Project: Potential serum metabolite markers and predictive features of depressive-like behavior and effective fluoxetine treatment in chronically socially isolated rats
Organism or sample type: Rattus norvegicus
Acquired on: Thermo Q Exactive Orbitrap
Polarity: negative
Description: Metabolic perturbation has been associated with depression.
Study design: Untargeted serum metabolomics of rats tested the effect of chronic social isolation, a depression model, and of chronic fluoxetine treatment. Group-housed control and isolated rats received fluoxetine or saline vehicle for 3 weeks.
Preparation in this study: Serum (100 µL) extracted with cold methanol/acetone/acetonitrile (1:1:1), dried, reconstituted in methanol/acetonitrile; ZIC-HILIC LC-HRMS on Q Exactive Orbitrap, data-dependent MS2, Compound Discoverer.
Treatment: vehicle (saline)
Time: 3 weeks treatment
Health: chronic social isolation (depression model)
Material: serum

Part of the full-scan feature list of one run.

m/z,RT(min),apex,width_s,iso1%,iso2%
384.935,20.30,1.0e4,33,-,-
168.877,20.30,8.6e3,26,-,-
185.083,20.30,8.4e3,118,-,-
179.925,20.30,7.7e3,23,-,-
386.894,20.30,7.7e3,76,-,-
125.037,20.30,7.0e3,39,-,-
75.009,20.36,3.6e5,20,-,-
263.008,20.36,4.4e4,53,-,-
89.016,20.36,3.7e4,36,-,-
208.954,20.36,1.9e4,72,-,-
136.042,20.36,1.6e4,210,-,-
354.957,20.36,1.5e4,56,-,-
193.878,20.36,1.0e4,62,-,-
232.998,20.36,7.9e3,46,-,-
171.987,20.41,8.7e3,95,-,-
202.042,20.41,8.1e3,72,-,-
187.135,20.41,7.1e3,26,-,-
91.029,20.47,2.5e5,26,-,-
90.020,20.47,3.7e4,813,-,-
160.843,20.52,4.3e5,95,-,-
129.021,20.52,3.1e4,95,-,-
162.021,20.52,1.1e4,213,-,-
186.924,20.52,8.0e3,108,-,-
121.006,20.52,7.8e3,29,-,-
126.940,20.52,7.6e3,39,-,-
630.803,20.58,9.0e3,63,-,-
272.089,20.58,7.8e3,138,-,-
116.908,20.63,2.8e5,29,-,-
141.057,20.63,9.1e3,227,-,-
126.937,20.74,3.9e5,62,-,-
89.047,20.80,8.1e4,23,-,-
89.002,20.80,4.5e4,23,-,-
89.034,20.80,3.5e4,33,-,-
77.016,20.80,1.3e4,66,-,-
269.025,20.80,1.1e4,141,-,-
94.005,20.80,1.1e4,128,-,-
130.959,20.85,9.5e3,49,-,-
68.014,20.85,7.4e3,138,-,-
116.908,20.90,2.2e5,17,-,-
89.016,20.90,4.1e4,23,-,-
186.024,20.90,7.2e3,49,-,-
61.988,20.96,4.6e5,66,-,-
160.843,20.96,4.5e5,20,-,-
91.029,20.96,2.6e5,16,-,-
188.057,20.96,1.2e4,184,-,-
89.003,21.02,8.5e4,95,-,-
89.048,21.02,4.1e4,17,-,-
121.072,21.02,1.2e4,131,-,-
119.026,21.02,1.0e4,191,-,-
178.816,21.02,9.5e3,26,-,-
231.932,21.07,2.0e5,17,-,-
235.926,21.07,2.0e5,10,-,-
232.931,21.07,2.1e4,17,-,-
98.908,21.07,2.0e4,17,-,-
233.931,21.07,1.8e4,13,-,-
125.874,21.07,1.5e4,17,-,-
221.031,21.07,7.1e3,59,-,-
160.843,21.12,4.7e5,17,-,-
134.866,21.12,4.4e5,487,-,-
136.864,21.12,1.9e5,356,-,-
192.929,21.12,1.4e5,17,-,-
336.858,21.12,9.8e4,10,-,-
338.859,21.12,3.9e4,17,-,-
90.934,21.12,3.4e4,13,-,-
187.943,21.12,3.3e4,17,-,-
145.943,21.12,2.6e4,17,-,-
138.861,21.12,2.5e4,339,-,-
148.920,21.12,2.5e4,13,-,-
191.929,21.12,2.2e4,40,-,-
78.919,21.12,1.0e4,316,-,-
100.955,21.12,9.9e3,36,-,-
131.072,21.18,1.2e5,13,-,-
118.060,21.18,1.2e4,62,-,-
89.015,21.24,3.8e4,43,-,-
112.042,21.24,1.2e4,381,-,-
89.047,21.29,7.3e4,56,-,-
91.029,21.35,2.4e5,56,-,-
120.902,21.35,7.9e4,46,-,-
89.043,21.35,1.5e4,20,-,-
116.908,21.40,2.4e5,33,-,-
118.905,21.40,2.3e5,30,-,-
86.000,21.40,1.2e5,56,-,-
71.014,21.40,9.6e4,79,-,-
122.900,21.40,1.2e4,95,-,-
337.013,21.45,1.2e4,95,-,-
103.953,21.45,1.0e4,72,-,-
170.945,21.45,8.9e3,46,-,-
123.010,21.45,7.0e3,46,-,-
129.057,21.51,5.0e5,217,-,-
61.988,21.56,5.0e5,33,-,-
187.043,21.56,4.3e4,92,-,-
360.974,21.56,8.5e3,99,-,-
162.840,21.62,5.5e5,92,-,-
126.937,21.62,4.4e5,26,-,-
149.996,21.62,2.8e5,184,-,-
118.905,21.62,2.6e5,30,-,-
157.873,21.62,8.2e4,115,-,-
130.931,21.62,5.3e4,523,-,-
144.068,21.62,3.9e4,306,-,-
129.937,21.62,1.0e4,33,-,-
